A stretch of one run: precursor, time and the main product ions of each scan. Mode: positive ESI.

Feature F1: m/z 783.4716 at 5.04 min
m/e = 73.027,87.041,89.057,102.065,117.088,124.077,133.083,144.072,146.089,166.086,177.108,188.100,210.110,232.124
Abund = 109,94,649,497,100,426,999,197,373,128,534,161,117,96

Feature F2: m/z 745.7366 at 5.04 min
m/e = 73.026,80.053,89.057,102.065,124.077,133.083,144.074,146.091,155.096,166.087,168.104,177.108,188.098,210.114
Abund = 195,314,589,267,362,999,303,283,133,418,131,470,269,214

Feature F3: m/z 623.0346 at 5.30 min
m/e = 289.940,331.952,353.955,393.969,413.973,415.974,455.987,457.980,475.993,477.988,540.005,541.010,558.016,623.032
Abund = 54,61,49,177,61,127,99,80,206,322,999,84,268,947

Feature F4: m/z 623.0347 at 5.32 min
m/e = 125.991,331.953,393.968,413.979,415.970,455.987,457.983,475.995,477.989,478.983,540.005,541.009,558.016,623.032
Abund = 49,66,143,88,126,161,57,161,426,50,852,134,292,999

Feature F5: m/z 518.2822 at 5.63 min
m/e = 123.080,179.076,395.224,396.222,397.222,413.235,414.237,431.246,432.248,449.255,450.259,451.273,467.267,468.267
Abund = 41,36,369,126,38,442,130,999,265,578,189,79,586,197

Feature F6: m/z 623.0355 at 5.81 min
m/e = 331.951,349.964,351.956,353.955,393.966,413.978,415.972,455.987,475.993,477.990,540.006,541.010,558.016,623.031
Abund = 76,44,58,54,105,107,94,95,123,316,716,113,214,999

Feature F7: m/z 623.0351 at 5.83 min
m/e = 269.933,289.942,331.954,393.972,413.976,415.974,455.987,475.994,477.989,478.991,540.006,541.010,558.015,623.031
Abund = 47,44,72,181,83,94,135,173,276,46,843,97,268,999

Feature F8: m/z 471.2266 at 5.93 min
m/e = 80.946,82.946,209.075,237.109,411.213,413.268,414.263,429.222,435.247,436.250,437.263,447.239,465.244
Abund = 76,39,40,56,45,418,82,69,999,380,37,56,67

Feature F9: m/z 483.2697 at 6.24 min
m/e = 123.041,177.089,272.128,393.263,411.197,437.265,438.266,439.270
Abund = 95,110,51,56,57,999,326,112

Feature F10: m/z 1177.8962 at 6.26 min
m/e = 357.278,358.282,375.289,376.293,393.300,767.584,768.587,785.594,786.598,787.601
Abund = 670,167,346,92,58,103,50,999,514,144

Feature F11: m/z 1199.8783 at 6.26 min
m/e = 415.282,416.285,433.292,807.576,808.580,809.583
Abund = 768,192,46,999,497,143

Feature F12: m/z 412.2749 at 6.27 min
m/e = 135.116,163.146,195.135,201.163,207.138,215.178,221.151,247.168,275.200,321.255,339.269,357.278,358.282,359.287
Abund = 41,45,41,51,38,52,71,51,39,41,99,999,226,42

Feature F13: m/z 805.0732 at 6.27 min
m/e = 415.281,416.285,433.292,608.420,608.921,609.424
Abund = 999,199,64,81,64,32

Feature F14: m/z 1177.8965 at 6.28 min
m/e = 357.278,358.281,375.289,376.292,393.299,767.583,768.586,785.594,786.597,787.601
Abund = 897,229,430,95,69,112,54,999,496,148

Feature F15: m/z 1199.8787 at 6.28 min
m/e = 415.282,416.285,417.287,433.293,807.576,808.579,809.582
Abund = 762,196,30,60,999,504,147

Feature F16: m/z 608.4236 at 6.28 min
m/e = 339.265,357.278,358.281,359.282,403.267,412.273,412.777,421.778,431.248,449.262,599.414,608.416
Abund = 62,999,260,43,59,57,31,32,69,51,54,97

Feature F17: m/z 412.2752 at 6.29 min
m/e = 135.118,147.119,181.121,195.137,215.180,221.150,247.169,249.184,261.187,275.199,339.267,357.278,358.282,397.310
Abund = 68,62,54,57,67,53,55,56,46,53,73,999,256,58

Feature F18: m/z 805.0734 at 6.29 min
m/e = 413.268,415.281,416.285,433.292,608.419,608.922
Abund = 59,999,208,85,61,47

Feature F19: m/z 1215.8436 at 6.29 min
m/e = 821.531,822.527,823.541,824.542,825.552,829.556
Abund = 91,54,999,384,140,176

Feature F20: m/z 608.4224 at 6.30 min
m/e = 339.272,357.279,358.279,359.284,375.292,402.260,403.266,410.257,410.760,411.263,411.768,429.234,447.237,449.259
Abund = 77,999,292,52,69,89,91,471,223,309,125,75,125,67

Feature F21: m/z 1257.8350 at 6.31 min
m/e = 471.224,472.228,473.238,474.244,475.238,476.242,829.551,863.516,864.518,865.531,866.529,867.530,868.533
Abund = 318,93,999,238,269,81,34,244,175,332,180,138,63

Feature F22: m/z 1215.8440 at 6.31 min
m/e = 435.250,819.511,820.517,821.526,822.529,823.538,824.542,824.624,825.527,826.531,827.547,828.545,829.559,830.568
Abund = 157,356,310,999,462,656,211,45,546,273,726,322,221,63

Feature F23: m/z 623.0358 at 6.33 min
m/e = 125.990,331.954,393.972,395.967,413.973,415.972,455.988,457.986,475.994,477.986,540.007,541.017,558.017,623.033
Abund = 40,49,110,37,80,79,117,44,142,264,760,87,321,999

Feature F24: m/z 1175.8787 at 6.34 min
m/e = 357.279,358.281,373.270,374.273,375.290,376.292,393.299,767.583,768.586,783.573,784.578,785.591,786.599,787.604
Abund = 999,270,191,65,470,76,77,102,54,543,338,693,338,87

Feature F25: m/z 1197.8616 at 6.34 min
m/e = 413.264,414.269,415.281,416.293,803.551,804.544,805.559,806.565,807.573,808.581,809.577
Abund = 999,275,337,68,48,33,179,143,375,133,53

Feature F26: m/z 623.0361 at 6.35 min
m/e = 290.926,291.939,393.970,413.975,415.973,455.988,475.994,477.988,540.005,541.008,558.019,559.019,623.030
Abund = 45,47,133,120,94,191,169,333,956,134,315,68,999

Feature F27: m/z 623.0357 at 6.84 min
m/e = 289.942,290.928,393.969,413.975,415.973,455.991,457.979,475.995,477.989,540.006,541.009,542.012,558.017,623.033
Abund = 58,63,160,85,118,123,71,149,421,919,132,62,273,999

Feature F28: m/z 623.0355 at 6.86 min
m/e = 309.949,331.950,351.958,393.967,413.977,415.970,455.986,457.981,475.992,477.990,540.004,541.009,558.019,623.031
Abund = 35,62,47,110,79,57,128,70,130,242,784,73,224,999

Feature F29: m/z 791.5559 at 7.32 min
m/e = 83.084,211.094,359.297,397.239,400.293,415.251,416.256,421.269,433.263,434.267,451.272,452.272,453.278,791.548
Abund = 70,75,55,62,66,583,120,56,654,214,915,215,75,999

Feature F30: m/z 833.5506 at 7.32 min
m/e = 80.948,82.945,451.277,457.246,458.248,459.242,460.248,791.539
Abund = 156,72,46,999,170,327,64,43

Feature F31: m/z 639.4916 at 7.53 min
m/e = 123.042,137.054,267.111,309.127,321.210,339.219,340.227,341.219,345.238,357.229,358.237,375.239,639.492
Abund = 122,66,58,72,236,999,343,52,76,907,215,183,189

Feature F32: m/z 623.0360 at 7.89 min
m/e = 291.936,331.952,351.957,393.964,413.974,415.972,455.986,475.995,477.988,540.007,541.010,558.016,602.023,623.032
Abund = 40,51,59,94,73,79,174,169,254,760,64,200,41,999

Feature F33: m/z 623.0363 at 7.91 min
m/e = 331.951,351.958,393.969,395.965,413.972,415.971,455.986,475.991,477.989,540.007,541.011,558.014,559.021,623.032
Abund = 66,61,155,59,94,85,131,149,354,778,108,263,50,999

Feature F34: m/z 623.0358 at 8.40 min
m/e = 289.938,331.951,351.957,393.968,413.978,415.969,455.985,457.989,475.996,477.990,540.007,541.004,558.014,623.031
Abund = 79,65,68,134,116,179,110,66,227,253,839,58,205,999

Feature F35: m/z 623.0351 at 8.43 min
m/e = 269.940,274.931,331.949,351.957,393.968,413.977,415.966,455.988,475.992,477.990,540.007,541.011,558.018,623.032
Abund = 59,56,77,109,143,101,97,126,160,345,999,83,306,805

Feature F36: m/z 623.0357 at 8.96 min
m/e = 181.081,351.960,371.965,393.970,413.975,415.975,455.985,475.994,477.992,495.997,540.005,541.006,558.015,623.033
Abund = 84,69,96,126,131,82,176,182,274,90,907,78,373,999

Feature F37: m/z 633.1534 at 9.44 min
m/e = 137.057,164.081,177.089,179.102,184.891,197.078,209.074,226.952,237.111,255.081,300.804,319.262,631.441,633.150
Abund = 43,64,67,45,64,45,52,117,68,43,45,43,45,999

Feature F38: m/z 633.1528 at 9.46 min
m/e = 123.040,177.086,193.088,209.080,216.923,226.950,237.112,261.183,307.147,309.162,355.191,365.218,631.526,633.151
Abund = 85,36,40,53,37,159,41,38,38,38,47,40,52,999

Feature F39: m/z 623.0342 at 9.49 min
m/e = 123.039,289.941,351.963,373.960,393.971,413.975,415.971,455.992,475.993,477.990,540.006,541.016,558.016,623.031
Abund = 67,68,58,66,172,84,139,175,169,268,701,71,339,999

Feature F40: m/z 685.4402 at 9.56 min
m/e = 123.041,181.080,197.076,209.081,216.919,226.952,235.131,249.143,253.101,267.117,351.138,367.170,411.762,685.435
Abund = 73,90,74,62,155,257,64,61,107,89,63,83,61,999

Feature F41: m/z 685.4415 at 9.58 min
m/e = 123.038,137.056,179.067,218.916,226.950,237.107,263.122,294.139,327.146,353.162,368.203,481.248,683.321,685.435
Abund = 53,83,69,49,163,68,51,49,48,51,52,49,51,999

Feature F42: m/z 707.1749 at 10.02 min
m/e = 137.058,158.964,193.084,195.063,200.952,216.918,226.951,263.126,267.114,309.120,336.927,351.170,367.171,707.170
Abund = 106,72,78,68,107,100,73,72,59,68,69,62,56,999

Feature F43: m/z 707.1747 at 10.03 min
m/e = 123.041,159.040,181.080,193.077,197.076,200.948,201.087,211.092,216.912,235.127,237.108,489.201,705.577,707.170
Abund = 83,43,40,44,42,56,40,51,39,46,52,35,36,999

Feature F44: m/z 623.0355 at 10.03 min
m/e = 123.042,209.077,216.921,291.131,393.967,413.974,415.973,455.987,475.991,477.989,540.005,541.003,558.011,623.032
Abund = 207,136,145,105,197,125,140,122,155,298,999,190,205,965

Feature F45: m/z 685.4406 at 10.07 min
m/e = 123.040,132.987,137.057,181.080,195.100,197.075,209.078,216.922,226.952,237.109,251.125,321.131,347.190,685.433
Abund = 308,89,92,127,134,87,99,159,227,148,119,83,79,999

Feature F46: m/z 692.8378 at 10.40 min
m/e = 123.042,158.963,181.082,193.082,200.950,216.921,218.920,226.951,237.109,295.153,352.899,354.898,362.927,420.886
Abund = 202,98,172,145,132,382,149,999,135,109,301,88,93,181

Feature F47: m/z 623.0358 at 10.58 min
m/e = 90.975,158.962,211.097,216.922,226.949,237.106,251.121,295.154,393.972,475.990,477.986,540.006,541.018,623.034
Abund = 159,162,105,120,357,126,105,129,137,146,267,690,111,999

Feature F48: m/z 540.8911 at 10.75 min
m/e = 123.040,158.962,181.083,195.101,200.952,216.922,226.947,237.110,293.134,311.146,336.924,409.226,538.262,539.279
Abund = 344,94,211,122,999,133,183,166,104,117,372,82,98,209

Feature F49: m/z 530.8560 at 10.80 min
m/e = 83.061,123.041,158.963,190.924,191.027,197.077,200.952,216.923,226.950,267.117,269.134,326.893,336.932,403.196
Abund = 152,291,786,208,148,224,839,171,999,141,129,167,136,178

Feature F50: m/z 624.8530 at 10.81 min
m/e = 90.975,123.039,200.952,226.951,455.986,477.982,540.005,558.017,622.026,623.032
Abund = 42,56,34,98,32,58,129,33,999,141

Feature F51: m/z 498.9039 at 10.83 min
m/e = 90.976,123.041,137.054,158.964,164.078,197.075,226.950,237.112,251.130,252.873,309.134,309.168,369.190,497.230
Abund = 179,83,83,280,66,105,999,135,62,62,58,83,67,188

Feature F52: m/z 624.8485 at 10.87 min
m/e = 90.975,158.964,200.951,216.921,226.949,540.005,558.013,622.029,623.033
Abund = 63,41,33,107,108,78,31,999,163

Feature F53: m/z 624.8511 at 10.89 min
m/e = 90.976,158.963,200.951,216.921,226.951,393.972,413.976,476.001,540.004,558.015,622.027,623.028
Abund = 34,42,39,73,137,37,37,36,176,42,999,249

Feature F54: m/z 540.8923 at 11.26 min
m/e = 123.039,158.963,195.101,200.952,226.950,237.112,253.104,267.121,268.938,279.123,295.152,336.926,404.914,539.288
Abund = 205,99,60,999,82,132,60,81,86,61,112,113,65,182

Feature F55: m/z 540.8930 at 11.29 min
m/e = 123.041,137.055,177.087,181.082,200.952,216.921,226.953,237.108,251.125,267.120,295.149,336.928,538.278,539.276
Abund = 96,107,126,163,999,94,120,203,120,107,106,200,91,193

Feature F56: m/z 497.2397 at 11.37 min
m/e = 90.976,123.041,153.051,158.963,179.070,195.098,226.952,237.110,249.114,251.087,251.125,253.104,318.790,495.254
Abund = 999,218,109,711,126,89,458,139,78,156,95,102,80,78

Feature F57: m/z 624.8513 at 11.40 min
m/e = 158.962,197.077,216.921,226.951,237.108,393.965,477.990,540.007,622.029,623.034
Abund = 80,45,59,132,38,31,35,93,999,200

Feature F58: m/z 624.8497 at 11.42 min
m/e = 90.976,137.056,158.963,200.948,216.924,226.950,393.968,475.995,477.989,540.008,622.029,623.036
Abund = 47,32,110,32,84,146,31,44,45,83,999,209

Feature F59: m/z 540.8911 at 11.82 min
m/e = 123.040,137.058,181.083,200.951,223.095,226.950,253.100,263.115,283.117,295.148,336.927,409.221,471.213,539.278
Abund = 200,121,75,999,91,93,72,64,55,104,320,68,63,152

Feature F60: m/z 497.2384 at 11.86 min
m/e = 83.059,90.976,123.038,158.962,159.966,193.082,226.950,235.128,249.110,253.103,265.104,309.166,363.177,408.783
Abund = 108,569,163,999,74,98,460,83,78,85,76,111,64,68

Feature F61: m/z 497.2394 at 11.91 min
m/e = 90.976,123.040,137.056,158.962,193.080,195.098,226.949,235.131,237.107,251.127,261.107,277.142,291.156,494.235
Abund = 622,148,140,999,138,85,537,157,97,142,74,77,97,75

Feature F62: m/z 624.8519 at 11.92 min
m/e = 90.977,123.041,158.965,216.922,218.920,226.950,237.113,455.986,475.990,477.991,540.010,622.029,623.031
Abund = 47,57,36,104,37,253,34,35,35,44,80,999,165

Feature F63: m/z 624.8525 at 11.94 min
m/e = 90.978,123.040,158.964,216.923,218.921,226.952,352.893,393.967,455.983,477.989,540.011,558.015,622.029,623.032
Abund = 35,69,80,99,34,185,43,40,39,34,70,68,999,213

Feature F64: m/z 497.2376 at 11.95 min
m/e = 83.060,90.975,123.040,137.054,158.962,181.082,193.083,195.098,226.950,235.129,237.109,251.126,311.144,363.176
Abund = 117,988,130,161,999,100,65,131,272,84,212,83,65,59

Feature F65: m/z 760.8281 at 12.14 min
m/e = 90.974,123.043,158.964,195.100,216.920,218.920,226.951,284.911,336.923,352.899,354.895,362.926,420.883,757.662
Abund = 159,140,153,92,368,108,999,81,141,298,86,220,101,131

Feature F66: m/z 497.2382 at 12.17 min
m/e = 90.977,123.040,137.055,158.963,179.074,181.082,226.949,235.095,249.109,251.086,253.103,295.151,494.228,495.298
Abund = 688,166,77,999,136,78,386,78,74,79,70,74,76,89

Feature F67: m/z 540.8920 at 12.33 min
m/e = 123.042,137.054,179.067,181.084,197.079,200.951,209.082,226.951,237.109,251.121,295.147,336.924,351.180,539.279
Abund = 162,56,67,85,72,999,66,109,79,86,52,185,71,201

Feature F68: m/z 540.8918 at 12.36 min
m/e = 83.060,123.041,158.961,181.086,200.952,226.952,237.108,267.112,268.935,295.154,336.926,409.215,538.268,539.284
Abund = 64,100,68,75,999,106,131,62,59,76,286,71,67,106

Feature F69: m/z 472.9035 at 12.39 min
m/e = 64.975,123.039,132.985,158.962,181.083,197.075,200.950,209.078,226.952,237.110,389.301,471.215,471.251,471.301
Abund = 104,79,84,107,116,224,999,87,93,142,65,113,104,126

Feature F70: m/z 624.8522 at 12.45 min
m/e = 90.975,123.040,158.962,200.953,216.921,226.952,477.983,540.005,558.009,622.028,623.033
Abund = 32,31,77,34,104,130,35,120,34,999,198

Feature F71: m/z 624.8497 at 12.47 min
m/e = 90.975,123.041,158.963,200.951,216.923,218.922,226.952,251.125,352.895,477.986,540.006,558.026,622.029,623.034
Abund = 42,60,96,35,100,30,286,39,34,54,77,50,999,183

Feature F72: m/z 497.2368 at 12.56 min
m/e = 90.976,121.060,123.041,125.019,158.962,195.095,226.950,235.129,237.109,251.120,253.103,293.170,351.175,495.256
Abund = 440,68,83,70,999,97,612,70,82,69,128,135,68,66

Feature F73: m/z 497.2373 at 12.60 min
m/e = 83.059,90.975,123.040,158.962,181.087,193.081,209.080,216.927,223.091,226.949,235.130,237.102,277.144,295.150
Abund = 58,999,154,502,74,62,43,56,52,224,95,64,50,50

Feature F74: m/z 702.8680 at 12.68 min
m/e = 90.975,123.041,158.964,200.952,216.925,221.112,226.951,227.953,237.104,255.124,361.084,362.925,430.912,699.623
Abund = 58,79,215,66,71,49,999,61,35,37,37,113,59,84

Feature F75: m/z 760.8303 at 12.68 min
m/e = 137.055,158.962,193.081,200.951,216.922,218.917,226.950,352.898,354.894,362.925,420.884,422.881,430.907,697.640
Abund = 76,113,80,123,293,100,999,328,100,178,126,74,84,76

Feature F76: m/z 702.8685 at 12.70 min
m/e = 137.056,158.961,218.920,226.951,265.104,294.938,309.128,362.928,430.913,498.913,699.354,699.628,700.636,701.342
Abund = 89,94,105,859,88,258,104,999,893,83,87,102,84,166

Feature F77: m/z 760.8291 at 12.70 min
m/e = 158.962,193.086,200.952,216.920,218.917,226.950,284.908,327.142,352.896,354.895,362.928,420.882,430.910,757.658
Abund = 206,78,89,341,120,999,102,92,287,138,180,176,156,87

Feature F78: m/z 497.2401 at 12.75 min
m/e = 90.976,123.042,124.045,137.054,158.963,165.053,179.067,195.099,226.950,235.095,235.128,251.124,253.138,351.186
Abund = 999,126,62,87,807,81,80,90,565,82,82,76,70,62

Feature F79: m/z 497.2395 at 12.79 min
m/e = 83.059,90.975,123.041,124.043,137.060,158.962,165.087,177.086,179.067,226.951,237.108,273.793,295.145,495.262
Abund = 91,668,261,67,92,999,72,72,84,772,113,115,86,131

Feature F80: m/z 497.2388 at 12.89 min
m/e = 90.976,123.041,158.963,163.071,177.087,181.083,193.080,209.075,221.113,223.098,226.950,227.953,269.134,495.283
Abund = 676,136,999,56,92,89,88,59,65,61,433,67,61,60

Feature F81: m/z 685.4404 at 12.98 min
m/e = 90.976,123.041,158.962,175.035,216.923,218.916,223.093,226.952,235.133,237.110,249.156,284.913,683.593,685.436
Abund = 42,51,38,27,108,27,26,238,30,49,29,32,40,999

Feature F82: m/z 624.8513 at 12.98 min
m/e = 90.979,121.062,158.963,200.950,216.919,218.919,226.952,237.110,455.984,477.984,540.005,558.009,622.029,623.032
Abund = 37,32,101,83,57,56,244,36,35,32,99,48,999,189

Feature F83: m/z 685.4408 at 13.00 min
m/e = 82.944,90.974,123.041,158.964,195.093,200.952,216.919,223.091,226.950,237.106,284.910,352.899,683.628,685.437
Abund = 22,27,37,51,23,39,169,22,119,23,23,33,72,999

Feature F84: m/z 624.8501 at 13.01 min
m/e = 90.975,158.961,216.921,226.951,393.970,475.987,540.008,622.028,623.033
Abund = 41,74,102,164,40,33,139,999,191

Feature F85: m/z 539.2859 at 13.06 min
m/e = 64.976,132.988,158.962,179.065,193.079,195.097,200.951,223.094,237.108,256.263,307.147,309.169,311.295,537.270
Abund = 115,94,102,115,77,89,999,89,140,116,79,68,162,81

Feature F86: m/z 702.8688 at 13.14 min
m/e = 90.975,158.963,200.952,226.950,227.951,294.938,362.925,430.915
Abund = 49,157,40,999,37,37,152,87

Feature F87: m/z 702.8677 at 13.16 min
m/e = 90.976,158.962,226.950,227.956,294.937,362.924,430.912
Abund = 60,186,999,40,69,209,104

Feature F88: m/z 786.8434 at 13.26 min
m/e = 158.963,200.947,226.951,306.895,308.891,310.927,336.925,362.932,374.874,378.914,444.860,446.900,472.896,514.891
Abund = 106,166,999,160,249,216,130,153,89,361,126,248,96,80

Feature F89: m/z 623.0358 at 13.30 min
m/e = 200.950,280.895,331.948,393.972,413.978,415.974,455.987,475.991,477.989,540.007,541.005,558.015,559.016,623.030
Abund = 75,123,108,181,66,106,151,254,359,799,82,279,73,999

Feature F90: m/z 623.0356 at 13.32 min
m/e = 331.954,351.965,352.949,393.971,413.974,415.967,455.987,475.989,477.991,478.990,540.004,541.015,558.019,623.033
Abund = 96,73,71,156,98,92,140,168,231,55,758,67,269,999

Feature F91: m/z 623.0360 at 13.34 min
m/e = 269.941,311.947,331.953,393.973,413.980,415.976,455.988,475.995,477.988,478.978,540.004,541.010,558.016,623.032
Abund = 66,54,86,87,104,151,182,108,339,54,876,75,224,999

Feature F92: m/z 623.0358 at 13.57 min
m/e = 289.940,331.952,393.971,395.965,413.978,415.973,455.985,457.982,475.993,477.990,540.004,541.005,558.017,623.032
Abund = 86,85,137,66,116,128,147,68,197,345,999,108,339,957

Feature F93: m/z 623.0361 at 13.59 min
m/e = 289.941,331.952,393.970,413.977,415.972,455.985,457.985,475.992,477.987,540.005,541.012,558.017,623.032
Abund = 59,55,138,63,85,141,59,210,221,872,78,263,999

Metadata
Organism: Homo sapiens
MS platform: maXis
Study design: Stool and serum metabolomes of patients with inflammatory bowel disease (Crohn's disease, ulcerative colitis) and healthy controls were profiled by untargeted LC-MS/MS. The design compares disease groups and sample types to find molecular signatures of Crohn's disease location and severity.
Preparation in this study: Stool extracted overnight at 4 C in 70% methanol with sulfamethoxazole standard, diluted 1:4; Kinetex C18 UPLC, Bruker maxis qTOF, positive mode, data-dependent MS2.
Clinical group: Crohn's disease
Material: feces
Dataset: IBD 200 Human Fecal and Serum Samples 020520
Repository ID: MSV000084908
